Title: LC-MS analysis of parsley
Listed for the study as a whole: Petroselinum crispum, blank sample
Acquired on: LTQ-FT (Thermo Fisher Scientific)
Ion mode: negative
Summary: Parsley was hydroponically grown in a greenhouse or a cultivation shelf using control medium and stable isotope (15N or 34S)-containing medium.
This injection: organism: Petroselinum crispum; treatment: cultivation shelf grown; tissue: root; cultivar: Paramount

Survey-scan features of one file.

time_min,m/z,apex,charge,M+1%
11.18,348.895,6.1e4,-,-
11.18,673.231,4.3e4,-,-
11.23,958.559,7.8e4,-,-
11.23,614.745,7.8e4,-,-
11.23,264.935,3.7e4,-,-
11.28,790.637,1.0e5,-,-
11.28,706.673,9.9e4,-,-
11.28,843.104,8.9e4,-,-
11.28,874.605,8.3e4,-,-
11.28,1124.116,7.9e4,-,-
11.28,708.674,7.3e4,-,-
11.28,747.096,6.5e4,-,-
11.28,792.628,6.4e4,-,-
11.28,1127.648,5.6e4,-,-
11.28,1122.382,5.5e4,-,-
11.28,876.594,5.0e4,-,-
11.28,479.851,3.7e4,-,-
11.33,310.897,1.1e5,-,-
11.33,686.692,9.9e4,-,-
11.33,518.776,9.8e4,-,-
11.33,964.836,9.1e4,-,-
11.33,264.892,8.8e4,-,-
11.33,519.215,8.4e4,-,-
11.33,962.257,8.0e4,-,-
11.33,562.076,6.6e4,-,-
11.33,612.650,5.9e4,-,-
11.33,636.727,5.9e4,-,-
11.33,610.575,5.1e4,-,-
11.33,563.837,4.6e4,-,-
11.38,1058.503,1.0e5,-,-
11.38,976.530,9.6e4,-,-
11.38,516.975,7.5e4,-,-
11.38,298.880,6.8e4,-,-
11.38,560.324,6.3e4,-,-
11.71,278.099,9.7e4,-,-
11.71,615.117,7.4e4,-,-
11.71,501.156,7.1e4,-,-
11.71,434.038,4.8e4,-,-
11.90,1120.626,3.1e4,-,-
12.05,416.140,1.0e5,-,-
12.05,269.051,9.0e4,-,-
12.10,331.055,8.9e4,-,-
12.10,561.202,3.8e4,-,-
12.10,565.044,3.3e4,-,-
12.16,314.109,6.2e4,-,-
12.16,219.045,4.5e4,-,-
12.16,391.109,4.5e4,-,-
12.16,516.977,4.4e4,-,-
12.16,847.071,4.2e4,-,-
12.22,487.177,1.0e5,-,-
12.22,399.127,8.6e4,-,-
12.22,439.085,6.3e4,-,-
12.22,300.129,3.4e4,-,-
12.27,310.114,9.3e4,-,-
12.27,959.682,3.8e4,-,-
12.32,421.157,8.5e4,-,-
12.32,343.994,5.7e4,-,-
12.32,964.832,5.3e4,-,-
12.32,959.699,4.2e4,-,-
12.32,614.173,4.2e4,-,-
12.32,356.091,1.7e4,-,-
12.38,405.125,8.9e4,-,-
12.38,517.718,6.0e4,-,-
12.38,562.955,5.2e4,-,-
12.38,747.097,4.4e4,-,-
12.38,560.327,3.4e4,-,-
12.44,1106.305,8.3e4,-,-
12.44,848.163,7.4e4,-,-
12.44,581.192,5.4e4,-,-
12.44,1125.895,3.3e4,-,-
12.44,1124.118,2.8e4,-,-
12.48,566.006,2.4e4,-,-
12.53,727.214,1.1e5,1,37
12.53,564.141,6.3e4,-,-
12.53,1173.421,5.7e4,-,-
12.53,113.233,3.0e4,-,-
12.53,565.944,1.6e4,3,146
12.57,770.157,8.6e4,-,-
12.57,375.114,6.6e4,-,-
12.57,780.169,3.1e4,-,-
12.61,331.088,7.6e4,-,-
12.66,509.173,8.6e4,-,-
12.66,265.992,2.9e4,-,-
12.66,403.109,1.1e4,-,-
12.69,355.105,8.2e4,-,-
12.69,507.072,5.9e4,-,-
12.69,353.089,5.5e4,-,-
12.69,327.127,4.9e4,-,-
12.69,338.077,3.9e4,-,-
12.69,354.109,2.6e4,-,-
12.82,565.161,7.0e4,-,-
12.82,639.198,6.2e4,-,-
12.82,551.179,6.2e4,-,-
12.82,521.171,4.8e4,-,-
12.82,811.234,3.2e4,-,-
12.85,434.116,5.1e4,-,-
12.85,376.111,4.2e4,-,-
12.93,404.183,4.0e4,-,-
12.93,404.027,3.9e4,-,-
12.93,377.086,2.9e4,-,-
12.93,387.067,2.5e4,-,-
12.93,404.209,2.1e4,-,-
12.98,402.088,4.4e4,-,-
12.98,516.974,4.2e4,-,-
12.98,385.099,2.9e4,-,-
13.03,964.838,6.5e4,-,-
13.03,519.215,6.1e4,-,-
13.03,404.168,5.8e4,-,-
13.03,404.042,5.1e4,-,-
13.03,729.019,3.6e4,-,-
13.03,403.996,2.7e4,-,-
13.03,533.135,2.4e4,-,-
13.08,517.720,6.6e4,-,-
13.08,562.957,5.5e4,-,-
13.08,967.434,5.1e4,-,-
13.08,560.325,4.9e4,-,-
13.08,729.431,3.8e4,-,-
13.08,671.965,3.1e4,-,-
13.12,614.746,5.8e4,-,-
13.12,562.075,5.5e4,-,-
13.12,561.197,4.7e4,-,-
13.12,673.219,4.5e4,-,-
13.12,697.209,4.4e4,-,-
13.12,729.532,2.8e4,-,-
13.12,179.056,2.4e4,-,-
13.16,672.202,8.0e4,-,-
13.16,518.837,3.9e4,-,-
13.21,1075.317,5.6e4,-,-
13.21,1124.142,4.9e4,-,-
13.21,426.124,4.1e4,-,-
13.25,903.265,1.0e5,1,39
13.25,1070.844,7.5e4,-,-
13.25,677.026,6.2e4,-,-
13.25,612.651,5.9e4,-,-
13.25,579.180,5.0e4,-,-
13.25,749.229,4.9e4,-,-
13.25,483.725,3.0e4,-,-
13.25,518.845,2.8e4,-,-
13.30,773.220,7.8e4,-,-
13.30,719.201,7.0e4,-,-
13.30,747.087,5.2e4,-,-
13.30,1245.390,4.7e4,-,-
13.30,563.148,2.9e4,-,-
13.34,984.295,9.5e4,2,77
13.34,1007.324,9.1e4,-,-
13.34,1120.633,5.7e4,-,-
13.34,991.343,5.1e4,-,-
13.39,1151.366,4.6e4,-,-
13.43,959.697,4.4e4,-,-
13.43,935.272,3.9e4,-,-
13.47,254.052,6.0e4,-,-
13.47,399.115,3.6e4,-,-
13.47,552.764,3.4e4,-,-
13.52,665.216,1.0e5,-,-
13.52,1123.317,6.2e4,-,-
13.52,617.132,5.2e4,-,-
13.52,634.122,4.1e4,-,-
13.56,519.156,8.0e4,-,-
13.56,789.249,6.1e4,-,-
13.56,863.286,4.8e4,-,-
13.56,1161.270,2.8e4,-,-
13.56,827.273,2.5e4,-,-
13.56,959.248,2.0e4,-,-
13.59,432.107,5.5e4,-,-
13.59,774.231,2.0e4,-,-
13.59,488.144,1.3e4,-,-
13.64,251.041,1.0e5,-,-
13.64,471.075,1.0e5,-,-
13.64,470.151,8.8e4,1,29
13.64,488.188,4.1e4,-,-
13.64,488.066,3.6e4,-,-
13.64,313.041,3.5e4,-,-
13.64,173.009,3.1e4,-,-
13.64,377.085,2.7e4,-,-
13.64,219.015,2.6e4,-,-
13.70,612.187,1.0e5,-,-
13.70,205.035,9.2e4,-,-
13.76,401.131,5.4e4,-,-
13.76,359.119,3.1e4,-,-
13.81,601.133,1.1e5,-,-
13.88,191.020,1.0e5,-,-
13.88,964.832,5.5e4,-,-
13.88,562.953,4.7e4,-,-
13.88,747.092,4.5e4,-,-
13.88,385.098,4.3e4,-,-
13.88,563.836,4.1e4,-,-
13.88,967.424,3.7e4,-,-
13.93,561.128,8.6e4,-,-
13.93,575.145,8.6e4,-,-
13.93,429.124,7.7e4,-,-
13.93,440.099,5.8e4,-,-
13.93,649.183,5.4e4,-,-
13.93,648.198,3.9e4,-,-
13.93,560.759,1.3e4,-,-
13.99,481.087,9.9e4,-,-
13.99,593.194,8.5e4,-,-
13.99,275.021,3.5e4,-,-
13.99,341.073,2.2e4,-,-
14.04,897.211,3.5e4,-,-
14.04,319.947,1.5e4,-,-
14.08,304.991,8.4e4,-,-
14.08,661.193,6.2e4,-,-
14.15,647.108,3.4e4,-,-
14.20,587.146,1.0e5,-,-
14.20,632.201,1.9e4,-,-
14.20,404.105,1.6e4,-,-
14.25,717.111,4.2e4,-,-
14.25,465.099,4.1e4,-,-
14.25,523.106,1.9e4,-,-
14.25,379.051,1.2e4,-,-
14.29,337.041,9.7e4,-,-
14.29,374.997,9.1e4,1,12
14.29,395.046,2.7e4,-,-
14.29,508.093,1.1e4,-,-
14.29,546.972,8.3e3,-,-
14.34,573.167,8.3e4,1,23
14.34,887.252,8.0e4,-,-
14.34,707.188,6.5e4,1,28
14.34,649.029,4.6e4,-,-
14.34,415.145,3.4e4,-,-
14.34,459.958,3.0e4,-,-
14.34,1129.232,2.9e4,-,-
14.34,643.117,2.2e4,-,-
14.34,789.119,2.0e4,-,-
14.34,749.160,1.9e4,-,-
14.34,598.048,1.3e4,-,-
14.34,308.991,1.0e4,-,-
14.39,503.161,7.6e4,1,20
14.39,487.129,3.8e4,-,-
14.39,300.987,1.6e4,-,-
14.44,783.085,8.9e4,-,-
14.44,440.971,8.6e4,-,-
14.44,473.149,2.3e4,-,-
14.48,370.965,4.5e4,-,-
14.48,677.014,2.9e4,-,-
14.48,579.059,2.3e4,-,-
14.48,236.944,1.3e4,-,-
14.54,703.156,8.1e4,1,30
14.54,333.009,6.7e4,-,-
14.54,652.896,4.9e4,-,-
14.54,651.889,3.8e4,-,-
14.54,451.895,3.1e4,-,-
14.54,843.106,2.3e4,-,-
14.54,807.083,2.2e4,-,-
14.54,713.085,2.2e4,-,-
14.54,302.999,1.7e4,-,-
14.54,381.067,1.5e4,-,-
14.60,515.126,4.2e4,-,-
14.60,883.217,2.4e4,-,-
14.60,373.004,2.4e4,-,-
14.65,440.076,1.1e4,-,-
14.71,771.086,9.9e4,1,26
14.71,781.192,3.0e4,-,-
14.71,643.921,2.3e4,-,-
14.71,606.998,1.8e4,-,-
14.71,444.934,1.6e4,-,-
14.71,560.325,1.5e4,-,-
14.71,412.998,1.2e4,-,-
14.77,620.997,7.2e4,-,-
14.77,443.927,2.1e4,-,-
14.77,658.957,1.8e4,-,-
14.83,635.952,4.6e4,1,45
14.83,518.974,2.2e4,-,-
14.83,750.211,2.1e4,-,-
14.83,959.693,1.6e4,-,-
14.83,631.119,1.0e4,-,-
14.88,875.254,1.6e4,-,-
14.93,534.929,6.2e3,-,-
14.97,599.030,3.6e4,-,-
14.97,436.963,2.7e4,-,-
14.97,517.720,2.5e4,-,-
14.97,669.062,2.2e4,-,-
14.97,749.123,1.9e4,-,-
14.97,696.192,1.8e4,-,-
14.97,326.941,8.8e3,-,-
15.01,288.987,6.3e4,-,-
15.01,778.072,4.8e4,1,66
15.01,877.207,2.0e4,-,-
15.01,652.983,1.7e4,-,-
15.01,510.923,1.6e4,-,-
15.04,407.005,6.3e4,-,-
15.04,481.023,1.7e4,-,-
15.04,651.988,1.6e4,-,-
15.04,787.078,1.0e4,-,-
15.09,765.119,1.8e4,-,-
15.09,677.020,1.3e4,-,-
15.09,582.020,1.3e4,-,-
15.09,173.009,1.2e4,-,-
15.09,626.993,1.0e4,-,-
15.16,435.957,7.6e4,-,-
15.16,695.187,6.9e4,-,-
15.16,597.044,2.9e4,1,37
15.23,405.029,4.0e4,-,-
15.23,636.994,1.2e4,-,-
15.23,458.959,7.1e3,-,-
15.29,635.010,1.1e4,-,-
15.34,665.941,1.6e4,-,-
15.34,971.101,1.2e4,-,-
15.34,780.074,9.0e3,-,-
15.38,650.985,7.1e4,-,-
15.38,993.105,1.6e4,-,-
15.38,287.044,8.8e3,-,-
15.43,1105.227,1.4e4,-,-
15.43,962.256,8.5e3,-,-
15.49,781.196,1.3e4,-,-
15.49,880.969,1.0e4,-,-
15.67,571.089,6.7e3,-,-
15.73,362.997,4.7e4,-,-
15.73,801.075,8.6e3,-,-
15.79,487.176,7.8e3,-,-
15.85,705.110,2.0e4,-,-
15.85,729.229,1.8e4,-,-
15.85,586.046,1.3e4,-,-
15.85,377.952,1.2e4,-,-
15.85,404.104,1.2e4,-,-
15.85,534.973,8.6e3,-,-
15.92,341.108,4.3e4,1,11
15.92,637.181,1.9e4,-,-
15.92,549.165,1.1e4,-,-
15.92,546.111,1.0e4,-,-
15.92,513.086,7.2e3,-,-
15.92,743.070,6.3e3,-,-
15.92,721.076,6.2e3,-,-
16.29,476.968,1.0e4,-,-
16.29,275.021,7.7e3,-,-
16.35,477.135,2.2e4,-,-
16.35,267.035,2.0e4,-,-
16.35,319.947,8.6e3,-,-
16.41,454.976,2.1e4,-,-
16.41,647.105,1.2e4,-,-
16.41,320.955,9.6e3,-,-
16.41,512.981,8.5e3,-,-
16.47,304.991,5.1e4,1,10
16.47,133.014,1.2e4,-,-
17.05,261.072,7.7e3,-,-
17.12,642.125,8.2e3,-,-
17.19,700.132,8.0e3,-,-
17.26,445.119,1.9e4,-,-
17.26,300.012,1.3e4,-,-
17.33,685.182,1.7e4,1,35
17.39,358.018,1.3e4,-,-
17.39,554.112,6.3e3,-,-
17.45,308.098,1.1e4,-,-
17.45,128.035,6.3e3,-,-
17.45,425.131,6.2e3,-,-
17.51,812.266,1.9e4,1,34
17.51,440.038,1.1e4,-,-
17.51,274.104,9.5e3,-,-
17.51,612.651,7.3e3,-,-
17.51,962.252,7.2e3,-,-
17.51,562.956,6.3e3,-,-
17.56,295.034,4.0e4,-,-
17.56,637.148,2.4e4,1,31
17.56,174.041,1.8e4,-,-
17.56,632.203,8.8e3,-,-
17.56,320.062,8.0e3,-,-
17.56,462.031,6.1e3,-,-
17.61,310.114,3.1e4,-,-
17.61,843.107,7.9e3,-,-
17.61,372.973,6.1e3,-,-
17.81,469.119,8.0e3,-,-
17.98,336.130,1.6e4,-,-
18.05,258.062,2.3e4,1,12
18.27,661.184,1.4e4,-,-
18.27,471.122,1.1e4,1,20
18.73,399.096,6.5e3,-,-
18.86,404.104,1.1e4,-,-
18.94,469.178,6.6e3,-,-
19.08,522.182,9.2e3,-,-
19.15,431.104,1.0e4,-,-
19.29,468.172,3.3e4,-,-
19.36,520.204,7.2e3,1,26
19.36,487.177,6.4e3,-,-
19.43,643.171,2.0e4,1,29
19.51,549.166,6.8e4,1,23
19.51,503.161,1.3e4,-,-
19.51,632.204,1.0e4,-,-
19.51,637.182,6.7e3,-,-
19.66,473.151,2.3e4,1,21
19.66,729.229,7.6e3,-,-
19.79,485.198,6.3e3,-,-
19.79,375.106,6.1e3,-,-
19.85,402.125,1.7e4,1,14
19.85,469.096,8.2e3,1,29
19.92,471.074,6.2e3,-,-
19.97,339.129,5.6e4,1,16
19.97,547.187,1.6e4,-,-
20.11,517.720,2.0e4,-,-
20.11,562.076,2.0e4,-,-
20.11,516.975,1.7e4,-,-
20.11,959.695,1.6e4,-,-
20.11,1124.132,1.4e4,-,-
20.11,563.835,1.4e4,-,-
20.16,319.078,8.8e4,-,-
20.16,487.130,2.6e4,-,-
20.16,964.831,1.5e4,-,-
20.16,554.113,6.4e3,-,-
20.20,628.990,9.0e4,-,-
20.20,435.957,8.6e4,1,24
20.20,613.026,4.3e4,-,-
